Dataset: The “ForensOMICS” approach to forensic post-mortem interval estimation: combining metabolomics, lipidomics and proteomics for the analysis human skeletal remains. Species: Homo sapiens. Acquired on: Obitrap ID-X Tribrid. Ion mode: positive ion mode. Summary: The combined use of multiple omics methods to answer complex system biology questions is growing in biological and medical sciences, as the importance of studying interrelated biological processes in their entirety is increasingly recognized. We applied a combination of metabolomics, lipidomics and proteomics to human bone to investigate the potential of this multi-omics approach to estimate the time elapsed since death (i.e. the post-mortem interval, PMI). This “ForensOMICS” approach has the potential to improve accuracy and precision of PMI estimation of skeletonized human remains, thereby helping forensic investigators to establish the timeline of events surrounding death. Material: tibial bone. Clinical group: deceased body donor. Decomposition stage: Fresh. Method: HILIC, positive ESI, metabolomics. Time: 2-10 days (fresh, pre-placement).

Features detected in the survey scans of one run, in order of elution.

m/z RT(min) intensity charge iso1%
814.0729 13.68 4.3e4 - -
791.5575 13.68 4.3e4 - -
218.9741 13.70 1.1e5 - -
300.9148 13.70 6.1e4 - -
405.8450 13.70 3.7e4 - -
336.8860 13.70 3.3e4 - -
247.8920 13.70 3.1e4 - -
316.9133 13.71 6.8e4 - -
239.9659 13.71 4.8e4 - -
325.9158 13.71 3.8e4 - -
733.5161 13.71 3.4e4 - -
492.8433 13.71 3.2e4 - -
494.8108 13.72 6.3e4 - -
392.8149 13.72 3.5e4 - -
256.9469 13.72 3.5e4 - -
124.0866 13.73 2.6e5 - -
362.8855 13.73 1.9e5 - -
412.8624 13.73 1.7e5 1 9
129.9787 13.73 1.0e5 - -
250.9380 13.73 8.6e4 - -
112.9781 13.73 7.3e4 - -
144.9916 13.73 7.1e4 1 18
185.0229 13.73 5.5e4 - -
672.7769 13.73 4.5e4 - -
391.8583 13.73 3.9e4 - -
173.4595 13.73 3.8e4 - -
165.9824 13.73 3.8e4 - -
430.8727 13.73 3.6e4 - -
610.7469 13.73 3.6e4 - -
127.9819 13.73 3.5e4 - -
548.7763 13.73 3.4e4 - -
380.8965 13.73 3.2e4 - -
344.8749 13.74 1.9e5 - -
385.9018 13.74 1.2e5 - -
273.9540 13.74 1.1e5 - -
542.8194 13.74 8.7e4 - -
604.7898 13.74 7.7e4 - -
129.9809 13.74 5.7e4 - -
529.7891 13.74 5.4e4 - -
448.8334 13.74 5.1e4 - -
610.8066 13.74 3.2e4 - -
162.0070 13.75 8.7e4 - -
195.9582 13.75 6.0e4 - -
386.8635 13.75 4.8e4 - -
163.0022 13.75 3.6e4 - -
130.1587 13.76 2.1e5 - -
126.9892 13.76 1.5e5 1 12
734.7474 13.76 3.5e4 - -
474.8324 13.77 1.9e5 1 9
118.0859 13.77 1.8e5 - -
792.0594 13.77 3.7e4 2 61
318.8754 13.77 3.5e4 - -
461.8023 13.78 6.3e4 - -
608.3835 13.79 6.6e4 - -
275.8869 13.79 6.2e4 - -
126.0586 13.79 3.1e4 - -
102.9699 13.81 1.2e5 - -
147.9893 13.81 3.4e4 - -
165.9824 13.84 5.5e4 - -
182.9846 13.85 1.8e5 - -
159.9687 13.85 1.0e5 - -
113.9633 13.85 9.9e4 - -
223.9878 13.85 4.5e4 - -
200.9718 13.85 4.3e4 - -
271.9157 13.85 3.5e4 - -
307.9052 13.89 8.1e4 - -
480.8494 13.89 6.1e4 - -
265.9026 13.89 4.6e4 - -
516.8201 13.89 4.2e4 - -
454.8503 13.89 3.8e4 - -
124.0866 13.92 2.0e5 - -
293.8974 13.92 1.1e5 - -
118.0859 13.99 1.6e5 - -
328.2321 13.99 8.0e4 - -
284.2059 13.99 7.8e4 - -
372.2590 13.99 6.5e4 - -
769.5447 13.99 5.2e4 2 85
733.5160 13.99 4.4e4 - -
261.1302 13.99 3.3e4 - -
182.9847 14.00 1.6e5 - -
113.9633 14.00 9.0e4 - -
111.0914 14.00 6.0e4 - -
223.9877 14.00 4.0e4 - -
124.0866 14.02 1.7e5 - -
126.0585 14.05 3.5e4 - -
118.0859 14.08 2.1e5 - -
173.4606 14.08 5.1e4 - -
534.0510 14.08 3.8e4 - -
130.1587 14.09 2.5e5 - -
579.4246 14.10 4.5e4 - -
110.0597 14.12 4.8e4 - -
130.1586 14.17 2.1e5 - -
284.2060 14.20 7.1e4 - -
240.1799 14.20 6.4e4 - -
734.0178 14.20 3.3e4 - -
328.2321 14.23 8.7e4 - -
564.3573 14.23 8.0e4 - -
372.2589 14.24 6.5e4 - -
416.2849 14.24 5.6e4 - -
460.3110 14.24 4.7e4 - -
